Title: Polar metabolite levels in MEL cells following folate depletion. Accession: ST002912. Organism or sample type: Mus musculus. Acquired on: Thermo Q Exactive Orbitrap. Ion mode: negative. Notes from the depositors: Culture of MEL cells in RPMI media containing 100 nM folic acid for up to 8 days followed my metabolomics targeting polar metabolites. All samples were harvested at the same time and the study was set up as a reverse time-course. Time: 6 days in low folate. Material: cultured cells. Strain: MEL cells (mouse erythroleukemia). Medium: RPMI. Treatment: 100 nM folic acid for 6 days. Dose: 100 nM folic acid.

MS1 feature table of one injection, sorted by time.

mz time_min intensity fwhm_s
228.994 13.61 3.3e4 71
132.868 13.63 1.1e5 33
136.864 13.63 3.5e4 28
110.025 13.66 2.6e5 9
127.898 13.66 3.3e4 55
147.067 13.66 3.0e4 128
559.951 13.68 4.3e4 18
257.968 13.68 2.5e4 87
279.471 13.71 8.8e4 18
134.865 13.71 7.0e4 31
537.980 13.73 5.2e4 16
114.937 13.73 3.1e4 52
244.167 13.73 2.9e4 21
173.083 13.73 2.3e4 227
187.062 13.73 2.3e4 115
145.099 13.76 2.6e5 19
125.900 13.76 6.8e4 21
175.033 13.76 4.1e4 88
257.925 13.76 3.1e4 112
90.972 13.78 4.1e5 16
153.113 13.78 2.1e5 19
127.004 13.81 1.8e5 21
306.168 13.83 4.0e4 21
209.010 13.83 3.8e4 16
101.025 13.86 3.5e5 19
516.968 13.91 5.6e4 37
134.048 13.91 5.1e4 24
206.951 13.91 2.5e4 58
258.922 13.93 1.1e5 303
228.933 13.93 6.1e4 57
298.915 13.93 6.0e4 58
538.937 13.93 4.4e4 22
320.897 13.93 4.0e4 57
314.887 13.93 3.8e4 58
175.017 13.93 2.9e4 18
246.931 13.93 2.8e4 60
268.965 13.93 2.6e4 21
180.959 13.96 4.7e4 57
244.906 13.96 2.8e4 55
140.979 13.98 4.2e4 67
